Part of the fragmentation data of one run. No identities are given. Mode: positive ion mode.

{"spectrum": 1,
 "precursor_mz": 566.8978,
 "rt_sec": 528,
 "mz": [158.963, 226.955, 241.169, 294.945, 297.133, 303.916, 362.926, 377.114, 385.301, 387.135, 417.263, 430.918, 477.929, 490.828],
 "intensity": [0.15, 1.00, 0.15, 0.12, 0.15, 0.12, 0.31, 0.12, 0.12, 0.14, 0.12, 0.12, 0.12, 0.12]}

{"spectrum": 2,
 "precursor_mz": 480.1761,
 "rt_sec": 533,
 "mz": [186.900, 218.891, 220.882, 228.264, 228.884, 230.886, 301.200, 302.203, 366.865, 439.143, 439.193, 440.145, 441.139, 441.186],
 "intensity": [0.09, 0.29, 0.15, 0.11, 0.15, 0.12, 0.19, 0.23, 0.11, 1.00, 0.12, 0.48, 0.58, 0.10]}

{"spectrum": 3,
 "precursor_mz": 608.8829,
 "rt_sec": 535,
 "mz": [135.002, 158.962, 200.954, 276.930, 292.898, 336.922, 347.219, 377.871, 458.769, 500.171, 575.249, 605.390, 606.401, 607.291],
 "intensity": [0.17, 0.30, 1.00, 0.19, 0.23, 0.18, 0.19, 0.18, 0.22, 0.22, 0.21, 0.24, 0.29, 0.77]}

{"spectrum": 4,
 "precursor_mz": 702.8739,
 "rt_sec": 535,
 "mz": [158.966, 226.951, 229.155, 265.943, 301.205, 362.924, 381.330, 430.920, 525.802, 575.937, 656.794, 699.724, 700.483, 700.535],
 "intensity": [0.15, 1.00, 0.20, 0.16, 0.18, 0.18, 0.18, 0.21, 0.16, 0.16, 0.16, 0.19, 0.19, 0.15]}

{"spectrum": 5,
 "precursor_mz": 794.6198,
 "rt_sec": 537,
 "mz": [115.043, 125.002, 184.074, 185.077, 243.943, 270.981, 294.942, 390.844, 439.343, 515.257, 517.280, 518.848, 791.470, 792.474],
 "intensity": [0.11, 0.11, 0.66, 0.12, 0.11, 0.09, 0.09, 0.10, 0.10, 0.16, 0.12, 0.13, 1.00, 0.47]}

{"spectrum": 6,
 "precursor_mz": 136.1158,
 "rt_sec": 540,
 "mz": [50.895, 105.049, 106.068, 107.070, 117.058, 118.063, 120.081, 121.090, 123.038, 123.096, 134.099, 136.113],
 "intensity": [0.14, 0.14, 0.27, 0.14, 0.14, 0.10, 0.47, 1.00, 0.09, 0.18, 0.62, 0.41]}

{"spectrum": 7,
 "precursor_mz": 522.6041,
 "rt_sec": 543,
 "mz": [107.966, 145.909, 164.077, 232.915, 235.132, 270.320, 320.875, 322.868, 393.291, 453.327, 483.011, 491.238, 520.368, 522.598],
 "intensity": [0.08, 0.08, 0.09, 0.13, 0.08, 0.11, 0.09, 0.09, 0.08, 0.12, 0.11, 0.14, 0.10, 1.00]}

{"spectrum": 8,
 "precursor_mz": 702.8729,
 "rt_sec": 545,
 "mz": [135.002, 226.953, 294.949, 333.997, 349.276, 354.334, 362.929, 390.203, 430.918, 432.862, 473.376, 481.228, 645.459, 674.766],
 "intensity": [0.14, 1.00, 0.13, 0.14, 0.13, 0.14, 0.22, 0.12, 0.29, 0.17, 0.13, 0.14, 0.15, 0.14]}

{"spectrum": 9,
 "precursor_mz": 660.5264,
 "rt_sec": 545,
 "mz": [123.120, 177.157, 245.222, 262.254, 263.259, 280.265, 500.481, 501.486, 518.492, 519.497, 520.500, 598.465, 601.493, 641.509],
 "intensity": [0.07, 0.04, 0.06, 0.45, 0.07, 0.13, 0.37, 0.32, 1.00, 0.39, 0.07, 0.10, 0.04, 0.05]}

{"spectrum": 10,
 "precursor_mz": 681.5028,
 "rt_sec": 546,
 "mz": [120.974, 164.011, 166.014, 177.054, 200.956, 518.487, 540.476, 541.396, 541.474, 542.490, 558.483, 620.425, 638.456, 639.452],
 "intensity": [0.14, 0.55, 0.07, 0.07, 0.10, 0.12, 1.00, 0.06, 0.33, 0.11, 0.06, 0.06, 0.45, 0.21]}

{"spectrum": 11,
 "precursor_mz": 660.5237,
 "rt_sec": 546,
 "mz": [133.106, 262.253, 263.254, 280.266, 281.263, 500.480, 501.488, 502.489, 518.433, 518.493, 519.495, 520.502, 598.451, 599.472],
 "intensity": [0.07, 0.60, 0.16, 0.22, 0.10, 0.97, 0.44, 0.10, 0.07, 1.00, 0.57, 0.08, 0.07, 0.11]}

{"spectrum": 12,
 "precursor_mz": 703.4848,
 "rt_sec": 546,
 "mz": [185.992, 226.954, 294.944, 334.292, 335.249, 362.926, 378.905, 379.219, 429.292, 430.910, 431.021, 629.411, 649.698, 700.572],
 "intensity": [0.34, 1.00, 0.24, 0.23, 0.23, 0.54, 0.27, 0.29, 0.24, 0.38, 0.25, 0.24, 0.23, 0.21]}

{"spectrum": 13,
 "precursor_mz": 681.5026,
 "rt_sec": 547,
 "mz": [120.968, 145.998, 164.010, 200.954, 270.974, 336.921, 540.474, 541.479, 558.487, 631.595, 638.458, 639.457, 678.639, 681.494],
 "intensity": [0.11, 0.15, 0.68, 0.10, 0.12, 0.11, 1.00, 0.32, 0.18, 0.10, 0.85, 0.10, 0.09, 0.59]}

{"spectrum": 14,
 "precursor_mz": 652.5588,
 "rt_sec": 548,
 "mz": [137.105, 175.954, 189.174, 200.969, 208.179, 211.097, 226.953, 230.972, 252.867, 309.208, 310.933, 379.921, 650.511, 652.550],
 "intensity": [0.12, 0.13, 0.10, 0.13, 0.12, 0.12, 0.11, 0.13, 0.11, 0.13, 0.14, 0.12, 0.14, 1.00]}

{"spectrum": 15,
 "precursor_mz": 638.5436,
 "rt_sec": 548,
 "mz": [95.085, 158.966, 175.150, 177.171, 226.961, 264.122, 267.264, 283.255, 295.186, 334.867, 374.232, 502.126, 636.406, 638.536],
 "intensity": [0.45, 0.94, 0.49, 0.39, 0.39, 0.37, 0.32, 0.32, 0.80, 0.37, 0.33, 0.36, 0.36, 1.00]}

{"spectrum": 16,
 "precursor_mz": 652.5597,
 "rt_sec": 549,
 "mz": [143.086, 189.163, 226.950, 243.940, 309.205, 310.210, 310.920, 312.876, 362.935, 452.825, 554.369, 565.274, 604.035, 652.552],
 "intensity": [0.12, 0.12, 0.28, 0.26, 0.17, 0.14, 0.18, 0.19, 0.12, 0.12, 0.12, 0.13, 0.12, 1.00]}

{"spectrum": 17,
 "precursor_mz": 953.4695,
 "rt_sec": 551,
 "mz": [265.956, 405.946, 474.950, 604.441, 614.888, 616.468, 737.336, 786.021, 788.735, 816.268, 817.487, 818.490, 819.496, 820.487],
 "intensity": [0.13, 0.14, 0.14, 0.13, 0.13, 0.13, 0.13, 0.17, 0.13, 0.14, 1.00, 0.51, 0.32, 0.14]}

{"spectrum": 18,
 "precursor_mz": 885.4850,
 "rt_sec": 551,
 "mz": [106.955, 158.963, 174.940, 270.985, 391.856, 411.886, 583.289, 695.767, 701.812, 796.782, 815.547, 817.487, 818.498, 819.503],
 "intensity": [0.07, 0.07, 0.08, 0.07, 0.07, 0.08, 0.15, 0.07, 0.09, 0.10, 0.07, 1.00, 0.44, 0.19]}

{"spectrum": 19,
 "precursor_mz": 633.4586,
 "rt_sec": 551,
 "mz": [105.068, 135.081, 158.966, 175.111, 199.151, 201.167, 210.119, 226.952, 239.176, 243.217, 283.211, 285.221, 362.947, 443.288],
 "intensity": [0.17, 0.22, 0.31, 0.20, 0.17, 0.31, 0.17, 1.00, 0.20, 0.17, 0.23, 0.28, 0.21, 0.18]}

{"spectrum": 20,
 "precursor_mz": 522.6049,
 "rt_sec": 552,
 "mz": [195.108, 200.955, 217.924, 221.156, 251.136, 252.880, 295.147, 310.891, 361.273, 362.863, 385.176, 386.188, 452.384, 488.851],
 "intensity": [0.66, 0.46, 0.67, 0.72, 0.49, 0.64, 0.48, 0.44, 0.45, 0.67, 0.48, 0.45, 1.00, 0.46]}

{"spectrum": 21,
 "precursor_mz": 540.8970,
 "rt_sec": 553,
 "mz": [135.001, 136.008, 159.978, 200.953, 201.962, 202.990, 226.954, 236.939, 251.110, 270.876, 323.115, 496.315, 497.300, 539.342],
 "intensity": [0.16, 0.10, 0.11, 1.00, 0.17, 0.12, 0.11, 0.14, 0.11, 0.11, 0.10, 0.10, 0.14, 0.10]}

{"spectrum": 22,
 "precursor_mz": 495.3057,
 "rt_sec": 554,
 "mz": [135.005, 150.126, 158.966, 168.943, 204.984, 209.150, 220.939, 226.954, 275.157, 290.943, 342.879, 426.797, 429.292, 495.301],
 "intensity": [0.15, 0.16, 0.20, 0.11, 0.14, 0.12, 0.10, 0.21, 0.11, 0.11, 0.14, 0.11, 0.12, 1.00]}

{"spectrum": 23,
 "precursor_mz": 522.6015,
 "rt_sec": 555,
 "mz": [124.122, 191.108, 239.168, 245.048, 272.911, 279.120, 281.052, 339.200, 377.272, 387.193, 392.849, 402.844, 413.262, 522.597],
 "intensity": [0.14, 0.11, 0.14, 0.12, 0.11, 0.11, 0.12, 0.15, 0.13, 0.12, 0.12, 0.12, 0.16, 1.00]}

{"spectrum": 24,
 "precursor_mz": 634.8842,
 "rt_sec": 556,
 "mz": [107.970, 158.965, 226.953, 246.940, 249.263, 281.206, 298.875, 330.291, 331.228, 363.155, 456.875, 516.938, 575.293, 604.476],
 "intensity": [0.13, 0.23, 1.00, 0.12, 0.15, 0.12, 0.12, 0.15, 0.13, 0.12, 0.14, 0.13, 0.13, 0.12]}

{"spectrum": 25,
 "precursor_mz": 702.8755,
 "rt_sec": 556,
 "mz": [158.964, 226.956, 247.929, 270.981, 292.902, 294.952, 301.202, 362.921, 363.937, 430.913, 448.959, 468.854, 637.813, 669.448],
 "intensity": [0.13, 1.00, 0.13, 0.13, 0.13, 0.21, 0.13, 0.23, 0.14, 0.26, 0.13, 0.13, 0.15, 0.21]}

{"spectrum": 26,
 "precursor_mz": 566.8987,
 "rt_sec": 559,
 "mz": [119.086, 158.964, 202.136, 203.144, 226.953, 233.131, 244.195, 261.158, 287.170, 307.199, 311.284, 362.257, 530.793, 532.353],
 "intensity": [0.21, 0.27, 0.14, 0.13, 1.00, 0.14, 0.16, 0.15, 0.14, 0.13, 0.13, 0.13, 0.13, 0.14]}

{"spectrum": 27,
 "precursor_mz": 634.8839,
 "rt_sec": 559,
 "mz": [109.104, 119.086, 121.101, 151.118, 158.965, 189.166, 200.949, 226.954, 271.204, 333.241, 357.236, 441.388, 502.899, 561.437],
 "intensity": [0.24, 0.15, 0.24, 0.16, 0.16, 0.18, 0.15, 1.00, 0.15, 0.48, 0.15, 0.14, 0.15, 0.15]}

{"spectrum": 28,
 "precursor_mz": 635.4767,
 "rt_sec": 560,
 "mz": [116.065, 123.123, 158.968, 167.106, 173.133, 187.150, 201.158, 226.951, 241.197, 257.183, 257.230, 267.210, 333.242, 362.854],
 "intensity": [0.21, 0.20, 0.34, 0.22, 0.33, 0.21, 0.20, 1.00, 0.29, 0.40, 0.36, 0.24, 0.49, 0.29]}

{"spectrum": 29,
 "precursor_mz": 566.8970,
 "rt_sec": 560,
 "mz": [119.087, 137.094, 226.953, 263.147, 263.186, 273.168, 294.940, 299.179, 328.215, 362.926, 399.270, 430.911, 457.351, 564.305],
 "intensity": [0.17, 0.13, 1.00, 0.13, 0.12, 0.14, 0.15, 0.16, 0.14, 0.13, 0.16, 0.16, 0.12, 0.14]}

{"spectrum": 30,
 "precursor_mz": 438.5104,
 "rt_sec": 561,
 "mz": [183.098, 214.253, 238.986, 242.288, 270.325, 271.096, 305.166, 331.279, 372.168, 391.230, 394.145, 397.268, 418.924, 438.507],
 "intensity": [0.09, 0.06, 0.06, 0.08, 0.10, 0.10, 0.07, 0.06, 0.05, 0.08, 0.06, 0.05, 0.07, 1.00]}

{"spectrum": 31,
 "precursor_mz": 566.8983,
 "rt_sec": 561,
 "mz": [117.077, 150.138, 158.964, 192.152, 197.131, 221.138, 226.953, 227.027, 227.961, 283.281, 293.167, 322.871, 412.241, 431.331],
 "intensity": [0.13, 0.13, 0.42, 0.13, 0.23, 0.13, 1.00, 0.16, 0.14, 0.13, 0.12, 0.13, 0.17, 0.13]}

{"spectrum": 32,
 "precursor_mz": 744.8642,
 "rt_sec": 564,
 "mz": [135.005, 158.966, 184.074, 185.076, 186.088, 200.953, 294.933, 336.926, 381.318, 404.913, 472.895, 494.312, 556.911, 684.495],
 "intensity": [0.30, 0.18, 1.00, 0.20, 0.19, 0.39, 0.24, 0.30, 0.22, 0.24, 0.19, 0.17, 0.24, 0.17]}

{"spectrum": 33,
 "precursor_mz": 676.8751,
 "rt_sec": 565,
 "mz": [129.986, 135.002, 200.955, 201.000, 209.058, 265.967, 270.976, 276.269, 277.257, 284.243, 336.929, 404.912, 514.502, 561.372],
 "intensity": [0.11, 0.11, 1.00, 0.10, 0.12, 0.12, 0.10, 0.17, 0.10, 0.11, 0.41, 0.15, 0.14, 0.10]}

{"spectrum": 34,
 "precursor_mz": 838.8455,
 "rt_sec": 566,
 "mz": [158.968, 226.951, 294.939, 295.944, 320.872, 329.231, 330.120, 362.926, 430.912, 459.387, 498.900, 500.923, 700.786, 808.852],
 "intensity": [0.22, 0.86, 0.26, 0.15, 0.17, 0.19, 0.27, 0.34, 1.00, 0.21, 0.36, 0.19, 0.16, 0.24]}

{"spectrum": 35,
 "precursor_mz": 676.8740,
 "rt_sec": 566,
 "mz": [200.952, 201.949, 226.954, 237.147, 336.931, 338.932, 378.916, 406.961, 438.490, 439.341, 467.135, 624.831, 629.446, 673.516],
 "intensity": [1.00, 0.14, 0.46, 0.15, 0.34, 0.13, 0.13, 0.13, 0.13, 0.16, 0.16, 0.13, 0.13, 0.14]}

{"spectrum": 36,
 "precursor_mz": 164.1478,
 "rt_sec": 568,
 "mz": [91.055, 107.062, 119.069, 120.083, 129.078, 134.098, 135.106, 136.107, 146.077, 146.099, 148.114, 149.126, 150.090, 150.165],
 "intensity": [0.06, 0.13, 0.14, 0.14, 0.07, 0.68, 1.00, 0.12, 0.15, 0.10, 0.35, 0.13, 0.15, 0.06]}

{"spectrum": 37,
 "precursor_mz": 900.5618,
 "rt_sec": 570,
 "mz": [218.923, 226.950, 267.972, 357.018, 378.312, 422.863, 556.887, 557.884, 608.877, 644.287, 717.473, 841.487, 841.547, 843.465],
 "intensity": [0.55, 0.72, 0.41, 0.48, 0.54, 0.42, 0.43, 0.80, 0.49, 0.48, 0.54, 1.00, 0.47, 0.57]}

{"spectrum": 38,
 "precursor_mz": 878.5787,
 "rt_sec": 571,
 "mz": [184.074, 185.078, 186.077, 226.947, 310.929, 472.904, 473.320, 537.850, 540.895, 608.875, 615.766, 698.294, 815.728, 878.567],
 "intensity": [1.00, 0.09, 0.10, 0.20, 0.11, 0.12, 0.09, 0.14, 0.11, 0.10, 0.11, 0.10, 0.10, 0.18]}

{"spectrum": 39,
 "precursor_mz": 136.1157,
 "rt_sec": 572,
 "mz": [91.057, 94.069, 105.058, 106.068, 118.068, 119.075, 120.083, 120.116, 121.090, 122.094, 124.077, 134.099, 136.115],
 "intensity": [0.08, 0.07, 0.07, 0.16, 0.05, 0.04, 0.39, 0.08, 1.00, 0.15, 0.05, 0.43, 0.28]}

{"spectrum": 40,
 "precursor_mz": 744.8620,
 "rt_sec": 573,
 "mz": [106.949, 158.968, 184.072, 200.955, 226.952, 265.976, 336.931, 404.068, 404.913, 407.845, 493.278, 608.867, 617.470, 708.438],
 "intensity": [0.23, 0.20, 1.00, 0.25, 0.18, 0.19, 0.43, 0.16, 0.36, 0.17, 0.17, 0.21, 0.16, 0.20]}

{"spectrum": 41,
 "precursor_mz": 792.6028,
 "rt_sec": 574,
 "mz": [184.075, 185.083, 227.964, 253.319, 376.912, 453.892, 510.427, 554.358, 586.790, 605.487, 730.497, 731.505, 733.518, 789.549],
 "intensity": [1.00, 0.23, 0.17, 0.22, 0.17, 0.17, 0.16, 0.24, 0.16, 0.18, 0.16, 0.22, 0.18, 0.18]}

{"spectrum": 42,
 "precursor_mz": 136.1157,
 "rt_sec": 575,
 "mz": [91.059, 93.069, 96.081, 104.049, 106.068, 107.059, 107.071, 108.078, 117.056, 120.081, 121.090, 121.111, 122.093, 134.099],
 "intensity": [0.13, 0.16, 0.13, 0.17, 0.71, 0.15, 0.13, 0.14, 0.16, 1.00, 0.81, 0.17, 0.28, 0.35]}

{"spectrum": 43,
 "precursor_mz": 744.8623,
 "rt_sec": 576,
 "mz": [184.075, 200.953, 226.958, 270.983, 336.931, 337.929, 362.929, 404.911, 406.964, 472.905, 533.258, 540.898, 582.853, 701.467],
 "intensity": [0.80, 0.37, 0.29, 0.22, 1.00, 0.23, 0.26, 0.23, 0.25, 0.29, 0.20, 0.19, 0.22, 0.20]}

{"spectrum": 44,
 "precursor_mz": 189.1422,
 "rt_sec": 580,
 "mz": [103.961, 106.905, 118.949, 134.098, 135.104, 146.084, 149.120, 160.098, 160.126, 162.137, 174.115, 175.113],
 "intensity": [0.09, 0.09, 0.05, 1.00, 0.15, 0.17, 0.14, 0.16, 0.15, 0.18, 0.15, 0.14]}

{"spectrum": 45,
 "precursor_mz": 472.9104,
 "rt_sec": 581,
 "mz": [129.993, 135.004, 172.119, 200.953, 226.953, 270.980, 292.908, 303.260, 337.926, 378.921, 417.795, 430.121, 471.239, 471.331],
 "intensity": [0.08, 0.10, 0.08, 1.00, 0.11, 0.09, 0.07, 0.07, 0.07, 0.06, 0.07, 0.09, 0.08, 0.08]}

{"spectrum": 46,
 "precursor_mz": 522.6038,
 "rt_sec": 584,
 "mz": [158.967, 195.080, 225.083, 226.944, 249.143, 250.978, 252.870, 270.320, 271.319, 314.872, 366.306, 385.171, 470.169, 522.599],
 "intensity": [0.09, 0.11, 0.13, 0.10, 0.15, 0.13, 0.13, 0.12, 0.13, 0.12, 0.10, 0.11, 0.13, 1.00]}

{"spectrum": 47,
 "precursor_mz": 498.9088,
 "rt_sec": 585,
 "mz": [142.938, 158.940, 158.964, 226.953, 227.985, 230.942, 261.023, 279.163, 294.928, 340.896, 343.222, 364.867, 368.961, 429.283],
 "intensity": [0.09, 0.08, 1.00, 0.51, 0.08, 0.12, 0.08, 0.08, 0.08, 0.08, 0.11, 0.09, 0.08, 0.08]}

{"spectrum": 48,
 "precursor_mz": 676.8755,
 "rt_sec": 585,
 "mz": [135.002, 158.966, 160.974, 200.954, 201.964, 203.102, 226.952, 266.976, 268.942, 270.979, 295.940, 321.189, 336.927, 379.168],
 "intensity": [0.17, 0.16, 0.20, 1.00, 0.21, 0.18, 0.62, 0.17, 0.19, 0.34, 0.16, 0.17, 0.64, 0.18]}

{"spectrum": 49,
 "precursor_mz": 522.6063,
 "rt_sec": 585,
 "mz": [128.953, 146.983, 151.150, 153.052, 249.919, 252.025, 270.316, 272.937, 280.915, 300.108, 365.236, 415.910, 456.342, 519.247],
 "intensity": [1.00, 0.83, 0.87, 1.00, 0.85, 0.73, 0.75, 0.80, 0.72, 0.88, 0.88, 0.82, 0.97, 0.85]}

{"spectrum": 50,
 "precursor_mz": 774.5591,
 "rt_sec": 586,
 "mz": [126.896, 184.073, 226.953, 227.949, 294.936, 336.933, 352.893, 362.924, 413.272, 430.914, 435.030, 561.424, 771.477, 772.493],
 "intensity": [0.23, 0.80, 1.00, 0.27, 0.57, 0.29, 0.23, 0.62, 0.24, 0.46, 0.24, 0.23, 0.32, 0.56]}

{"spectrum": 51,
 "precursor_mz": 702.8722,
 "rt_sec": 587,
 "mz": [140.956, 158.967, 226.954, 251.122, 294.940, 359.240, 362.926, 363.939, 366.907, 385.183, 430.913, 431.062, 437.187, 504.814],
 "intensity": [0.07, 0.13, 1.00, 0.07, 0.08, 0.07, 0.41, 0.10, 0.07, 0.10, 0.10, 0.07, 0.08, 0.09]}

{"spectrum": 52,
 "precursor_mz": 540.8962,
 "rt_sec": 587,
 "mz": [129.988, 135.006, 158.966, 200.870, 200.953, 202.954, 226.953, 264.261, 270.985, 323.082, 365.194, 441.747, 455.343, 471.343],
 "intensity": [0.12, 0.28, 0.20, 0.11, 1.00, 0.10, 0.14, 0.11, 0.11, 0.11, 0.14, 0.12, 0.11, 0.12]}

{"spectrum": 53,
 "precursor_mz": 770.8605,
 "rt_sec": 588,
 "mz": [104.109, 106.068, 158.965, 166.020, 184.075, 184.109, 226.954, 294.938, 353.264, 362.928, 430.911, 431.921, 498.894, 555.395],
 "intensity": [0.07, 0.06, 0.10, 0.05, 1.00, 0.05, 0.51, 0.05, 0.06, 0.37, 0.12, 0.06, 0.13, 0.06]}

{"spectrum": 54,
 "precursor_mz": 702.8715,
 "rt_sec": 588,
 "mz": [135.007, 136.903, 158.966, 162.936, 175.142, 200.952, 226.953, 235.131, 243.946, 294.938, 331.184, 362.922, 430.918, 644.520],
 "intensity": [0.09, 0.07, 0.11, 0.07, 0.07, 0.10, 1.00, 0.08, 0.09, 0.11, 0.07, 0.24, 0.12, 0.10]}

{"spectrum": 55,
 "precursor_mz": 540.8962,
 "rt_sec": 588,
 "mz": [129.986, 132.968, 135.004, 158.969, 200.952, 211.099, 226.950, 265.963, 270.979, 293.174, 319.191, 328.903, 509.296, 539.324],
 "intensity": [0.13, 0.14, 0.50, 0.13, 1.00, 0.14, 0.35, 0.24, 0.17, 0.15, 0.14, 0.14, 0.14, 0.17]}

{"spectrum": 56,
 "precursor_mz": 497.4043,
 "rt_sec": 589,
 "mz": [158.966, 160.033, 161.176, 163.150, 226.952, 230.938, 232.059, 254.994, 363.868, 371.254, 433.309, 494.574, 495.556, 495.703],
 "intensity": [1.00, 0.11, 0.08, 0.10, 0.76, 0.14, 0.11, 0.07, 0.08, 0.11, 0.08, 0.10, 0.08, 0.08]}

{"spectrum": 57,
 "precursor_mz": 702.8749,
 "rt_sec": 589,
 "mz": [158.967, 184.079, 226.953, 227.957, 242.918, 243.074, 294.931, 315.893, 336.925, 362.928, 404.924, 430.909, 444.340, 532.330],
 "intensity": [0.28, 0.09, 1.00, 0.16, 0.09, 0.10, 0.09, 0.09, 0.09, 0.27, 0.09, 0.22, 0.13, 0.09]}

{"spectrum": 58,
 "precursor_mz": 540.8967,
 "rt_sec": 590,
 "mz": [135.004, 136.012, 137.136, 158.966, 174.939, 200.955, 201.966, 202.963, 270.980, 319.180, 339.145, 339.185, 532.835, 538.297],
 "intensity": [0.47, 0.12, 0.15, 0.12, 0.15, 1.00, 0.12, 0.13, 0.12, 0.19, 0.13, 0.13, 0.16, 0.16]}

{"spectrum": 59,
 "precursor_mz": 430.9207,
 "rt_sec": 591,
 "mz": [90.980, 158.966, 161.120, 178.990, 226.950, 249.083, 299.115, 300.891, 322.864, 372.240, 373.301, 383.174, 429.250, 429.316],
 "intensity": [0.11, 1.00, 0.09, 0.06, 0.14, 0.10, 0.07, 0.06, 0.07, 0.13, 0.07, 0.09, 0.09, 0.16]}

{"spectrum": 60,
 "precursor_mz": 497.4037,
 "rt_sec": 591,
 "mz": [150.133, 158.965, 172.105, 179.104, 226.954, 230.924, 271.315, 322.866, 369.068, 398.871, 464.271, 494.582, 495.388, 495.562],
 "intensity": [0.14, 1.00, 0.14, 0.10, 0.36, 0.10, 0.10, 0.15, 0.10, 0.13, 0.11, 0.10, 0.10, 0.10]}

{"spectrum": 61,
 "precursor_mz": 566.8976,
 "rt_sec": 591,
 "mz": [123.043, 158.965, 159.970, 200.960, 216.932, 221.940, 226.953, 227.962, 228.956, 257.259, 272.069, 391.844, 434.891, 498.405],
 "intensity": [0.08, 0.21, 0.06, 0.05, 0.08, 0.06, 1.00, 0.10, 0.05, 0.06, 0.08, 0.05, 0.11, 0.09]}

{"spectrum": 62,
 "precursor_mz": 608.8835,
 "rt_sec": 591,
 "mz": [121.106, 129.993, 135.007, 145.104, 158.963, 177.126, 200.953, 202.991, 226.955, 235.140, 270.980, 336.922, 371.266, 497.382],
 "intensity": [0.07, 0.07, 0.07, 0.07, 0.09, 0.07, 1.00, 0.07, 0.21, 0.08, 0.16, 0.13, 0.07, 0.08]}

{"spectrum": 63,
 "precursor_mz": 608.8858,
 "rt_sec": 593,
 "mz": [137.059, 195.105, 200.955, 202.960, 226.949, 270.983, 330.841, 336.930, 337.927, 347.197, 360.913, 365.103, 381.160, 607.324],
 "intensity": [0.10, 0.08, 1.00, 0.07, 0.19, 0.09, 0.07, 0.35, 0.07, 0.07, 0.08, 0.07, 0.08, 0.09]}

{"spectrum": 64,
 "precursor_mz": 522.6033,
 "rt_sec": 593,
 "mz": [134.998, 252.876, 298.927, 347.260, 366.207, 366.832, 385.184, 434.885, 452.368, 458.185, 488.327, 520.291, 520.364, 522.600],
 "intensity": [0.12, 0.19, 0.09, 0.09, 0.09, 0.10, 0.13, 0.10, 0.12, 0.13, 0.10, 0.13, 0.12, 1.00]}

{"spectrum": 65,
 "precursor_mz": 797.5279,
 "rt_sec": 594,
 "mz": [135.004, 158.962, 184.075, 218.918, 257.937, 294.959, 334.992, 456.828, 460.878, 512.257, 612.946, 793.578, 794.602, 797.521],
 "intensity": [0.23, 0.25, 0.75, 0.22, 0.23, 0.27, 0.25, 0.33, 0.24, 0.24, 0.27, 0.32, 0.26, 1.00]}

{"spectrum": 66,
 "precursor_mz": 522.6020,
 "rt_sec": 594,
 "mz": [158.966, 162.939, 230.933, 250.184, 270.323, 322.861, 385.175, 385.848, 408.887, 452.250, 454.831, 479.275, 491.305, 522.596],
 "intensity": [0.13, 0.13, 0.15, 0.10, 0.12, 0.11, 0.14, 0.09, 0.09, 0.12, 0.08, 0.10, 0.12, 1.00]}

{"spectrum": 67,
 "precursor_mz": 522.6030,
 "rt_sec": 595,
 "mz": [165.011, 184.887, 200.949, 226.955, 230.963, 243.124, 243.925, 250.890, 298.916, 301.223, 329.228, 385.173, 520.160, 522.601],
 "intensity": [0.07, 0.07, 0.08, 0.10, 0.09, 0.09, 0.08, 0.10, 0.07, 0.09, 0.07, 0.09, 0.07, 1.00]}

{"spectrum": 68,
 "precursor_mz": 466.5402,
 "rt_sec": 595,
 "mz": [135.053, 158.960, 163.944, 197.976, 200.963, 207.978, 227.958, 242.286, 244.012, 244.930, 272.904, 300.136, 322.868, 466.535],
 "intensity": [0.11, 0.09, 0.09, 0.10, 0.12, 0.07, 0.13, 0.12, 0.08, 0.09, 0.07, 0.13, 0.08, 1.00]}

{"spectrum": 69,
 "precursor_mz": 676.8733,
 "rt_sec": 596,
 "mz": [200.953, 226.953, 242.921, 268.947, 270.979, 309.191, 336.933, 338.966, 404.964, 459.345, 473.394, 498.117, 556.837, 622.759],
 "intensity": [1.00, 0.20, 0.12, 0.13, 0.30, 0.14, 0.22, 0.17, 0.13, 0.12, 0.12, 0.12, 0.14, 0.12]}

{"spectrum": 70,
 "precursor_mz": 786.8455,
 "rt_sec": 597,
 "mz": [226.952, 379.911, 430.911, 437.196, 446.905, 447.924, 485.916, 582.872, 650.892, 727.473, 728.984, 729.480, 730.490, 731.501],
 "intensity": [0.94, 0.49, 0.90, 0.60, 0.53, 0.61, 0.38, 0.38, 0.43, 0.50, 0.40, 0.97, 0.39, 1.00]}

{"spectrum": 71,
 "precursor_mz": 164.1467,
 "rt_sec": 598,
 "mz": [92.053, 106.070, 109.088, 117.068, 120.078, 121.090, 134.099, 135.106, 136.111, 146.077, 148.115, 149.121, 150.126, 164.144],
 "intensity": [0.13, 0.11, 0.12, 0.11, 0.45, 0.21, 0.75, 1.00, 0.18, 0.11, 0.16, 0.21, 0.12, 0.21]}

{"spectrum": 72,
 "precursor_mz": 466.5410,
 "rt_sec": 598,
 "mz": [129.985, 158.966, 167.078, 222.914, 226.956, 242.282, 244.976, 265.966, 335.297, 349.169, 355.085, 374.183, 464.409, 466.535],
 "intensity": [0.11, 0.07, 0.06, 0.05, 0.05, 0.05, 0.06, 0.04, 0.05, 0.06, 0.05, 0.06, 0.05, 1.00]}

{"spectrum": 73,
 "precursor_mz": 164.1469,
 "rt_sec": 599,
 "mz": [93.071, 94.067, 117.077, 119.058, 120.081, 121.088, 122.099, 134.098, 135.104, 136.112, 147.111, 148.114, 149.122, 164.147],
 "intensity": [0.11, 0.11, 0.16, 0.15, 0.20, 0.10, 0.13, 0.54, 1.00, 0.22, 0.12, 0.40, 0.50, 0.21]}

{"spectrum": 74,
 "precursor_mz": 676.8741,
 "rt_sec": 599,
 "mz": [135.005, 158.964, 200.954, 226.950, 265.959, 268.970, 270.977, 336.928, 338.856, 400.865, 404.913, 430.912, 480.818, 592.396],
 "intensity": [0.15, 0.16, 1.00, 0.27, 0.23, 0.15, 0.27, 0.52, 0.15, 0.15, 0.15, 0.16, 0.16, 0.15]}

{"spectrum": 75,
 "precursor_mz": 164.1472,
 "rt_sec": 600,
 "mz": [106.063, 107.075, 118.061, 119.064, 120.085, 134.098, 135.105, 136.110, 139.063, 147.084, 147.113, 148.114, 149.115, 164.150],
 "intensity": [0.11, 0.12, 0.13, 0.14, 0.21, 1.00, 0.95, 0.14, 0.12, 0.11, 0.11, 0.12, 0.18, 0.13]}

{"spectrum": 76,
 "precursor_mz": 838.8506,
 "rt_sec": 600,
 "mz": [200.957, 226.954, 227.195, 268.966, 294.940, 345.274, 362.926, 430.916, 439.149, 498.898, 500.963, 566.892, 773.518, 773.591],
 "intensity": [0.14, 0.50, 0.21, 0.13, 0.15, 0.16, 0.40, 1.00, 0.14, 0.19, 0.13, 0.31, 0.15, 0.17]}

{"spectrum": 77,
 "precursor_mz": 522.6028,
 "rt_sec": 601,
 "mz": [154.092, 200.954, 226.958, 230.934, 252.876, 301.208, 318.157, 322.867, 356.281, 357.153, 362.927, 391.269, 479.065, 479.257],
 "intensity": [0.89, 1.00, 0.75, 0.64, 0.93, 0.98, 0.77, 0.75, 0.79, 0.86, 0.80, 0.64, 0.96, 0.84]}

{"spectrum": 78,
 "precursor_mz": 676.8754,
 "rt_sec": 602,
 "mz": [132.985, 135.002, 158.963, 200.955, 226.954, 270.981, 271.984, 336.930, 338.937, 371.178, 404.911, 434.898, 498.904, 543.046],
 "intensity": [0.17, 0.30, 0.20, 1.00, 0.90, 0.48, 0.16, 0.70, 0.16, 0.19, 0.28, 0.19, 0.16, 0.16]}

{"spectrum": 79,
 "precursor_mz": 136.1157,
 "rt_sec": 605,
 "mz": [91.059, 93.068, 94.063, 105.058, 106.066, 107.072, 108.081, 115.057, 118.066, 120.082, 121.090, 122.092, 134.097, 136.115],
 "intensity": [0.05, 0.06, 0.06, 0.06, 0.25, 0.05, 0.05, 0.12, 0.06, 0.39, 1.00, 0.17, 0.16, 0.23]}

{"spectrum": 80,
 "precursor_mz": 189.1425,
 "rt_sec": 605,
 "mz": [107.085, 119.080, 121.091, 134.098, 135.109, 144.088, 148.112, 149.119, 150.126, 151.128, 160.102, 174.117, 175.122, 189.144],
 "intensity": [0.17, 0.13, 0.13, 1.00, 0.16, 0.13, 0.13, 0.25, 0.15, 0.15, 0.18, 0.14, 0.17, 0.13]}

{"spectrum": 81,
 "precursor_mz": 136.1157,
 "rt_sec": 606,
 "mz": [93.058, 93.071, 94.065, 106.067, 108.081, 117.061, 118.065, 119.070, 120.082, 121.090, 122.100, 133.092, 134.099, 136.113],
 "intensity": [0.09, 0.10, 0.18, 0.44, 0.08, 0.07, 0.08, 0.08, 0.75, 1.00, 0.14, 0.08, 0.29, 0.34]}

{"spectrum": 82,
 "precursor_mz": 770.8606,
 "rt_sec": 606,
 "mz": [158.967, 176.977, 182.982, 184.075, 185.078, 186.080, 226.952, 240.070, 294.940, 362.925, 430.923, 566.878, 767.476, 768.586],
 "intensity": [0.10, 0.06, 0.05, 1.00, 0.13, 0.06, 0.48, 0.06, 0.22, 0.21, 0.22, 0.10, 0.06, 0.13]}

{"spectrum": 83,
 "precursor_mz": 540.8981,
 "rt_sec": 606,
 "mz": [130.984, 132.989, 135.007, 158.964, 184.882, 200.953, 202.985, 226.954, 265.969, 283.080, 368.919, 471.337, 482.263, 505.279],
 "intensity": [0.14, 0.13, 0.43, 0.14, 0.13, 1.00, 0.17, 0.16, 0.27, 0.15, 0.16, 0.21, 0.15, 0.16]}

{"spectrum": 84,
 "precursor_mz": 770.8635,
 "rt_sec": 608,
 "mz": [110.895, 158.964, 184.075, 185.076, 186.082, 226.951, 294.938, 324.206, 362.927, 430.915, 431.914, 556.840, 768.567, 768.610],
 "intensity": [0.07, 0.12, 1.00, 0.16, 0.07, 0.39, 0.12, 0.06, 0.34, 0.24, 0.06, 0.06, 0.14, 0.06]}

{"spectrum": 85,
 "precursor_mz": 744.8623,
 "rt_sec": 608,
 "mz": [158.965, 164.007, 200.953, 226.953, 264.925, 270.977, 336.928, 336.975, 362.930, 404.917, 405.841, 472.905, 701.442, 701.479],
 "intensity": [0.23, 0.22, 1.00, 0.79, 0.20, 0.21, 0.72, 0.20, 0.19, 0.21, 0.18, 0.18, 0.27, 0.21]}

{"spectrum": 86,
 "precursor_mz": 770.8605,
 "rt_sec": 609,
 "mz": [135.008, 158.965, 184.074, 185.081, 186.081, 226.950, 227.954, 294.940, 352.908, 362.926, 363.931, 430.918, 432.928, 768.581],
 "intensity": [0.05, 0.07, 1.00, 0.12, 0.05, 0.45, 0.07, 0.05, 0.05, 0.31, 0.05, 0.16, 0.05, 0.11]}

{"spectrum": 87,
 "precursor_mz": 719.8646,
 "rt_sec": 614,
 "mz": [175.959, 200.955, 226.956, 242.923, 243.939, 294.944, 309.985, 311.941, 339.160, 378.907, 388.887, 420.872, 659.489, 717.468],
 "intensity": [0.18, 0.39, 1.00, 0.27, 0.38, 0.21, 0.34, 0.20, 0.19, 0.23, 0.18, 0.24, 0.19, 0.19]}

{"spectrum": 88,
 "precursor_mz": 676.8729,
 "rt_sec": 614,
 "mz": [135.004, 158.968, 159.973, 200.953, 226.954, 270.979, 272.983, 291.193, 326.183, 336.930, 338.906, 383.330, 404.913, 649.383],
 "intensity": [0.14, 0.16, 0.14, 1.00, 0.32, 0.25, 0.13, 0.13, 0.17, 0.38, 0.13, 0.13, 0.26, 0.14]}

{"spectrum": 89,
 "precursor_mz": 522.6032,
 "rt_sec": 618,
 "mz": [128.953, 156.989, 158.961, 174.950, 179.104, 181.957, 197.978, 200.953, 207.095, 226.946, 230.927, 250.984, 252.965, 474.364],
 "intensity": [0.65, 0.70, 0.72, 0.55, 0.48, 0.59, 0.47, 1.00, 0.65, 0.82, 0.99, 0.65, 0.55, 0.61]}

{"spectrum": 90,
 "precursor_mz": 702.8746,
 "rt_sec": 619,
 "mz": [135.000, 150.102, 158.965, 226.953, 227.959, 228.960, 276.934, 294.941, 362.928, 372.948, 430.925, 466.548, 554.412, 641.302],
 "intensity": [0.07, 0.06, 0.11, 1.00, 0.07, 0.08, 0.07, 0.18, 0.36, 0.08, 0.08, 0.07, 0.08, 0.06]}

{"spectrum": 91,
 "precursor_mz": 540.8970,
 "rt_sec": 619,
 "mz": [132.989, 135.003, 149.077, 158.965, 191.026, 197.973, 200.954, 226.948, 353.190, 369.207, 487.255, 490.847, 538.373, 538.617],
 "intensity": [0.13, 0.37, 0.12, 0.14, 0.12, 0.14, 1.00, 0.19, 0.12, 0.17, 0.11, 0.11, 0.12, 0.26]}

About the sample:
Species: Acropora yongei
MS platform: maXis
Extract: 70% methanol
Material: coral tissue extract
Method: C18 UPLC, positive ESI, maXis Q-TOF
Dataset: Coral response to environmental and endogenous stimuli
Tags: coral, bleaching, growth, ontogeny
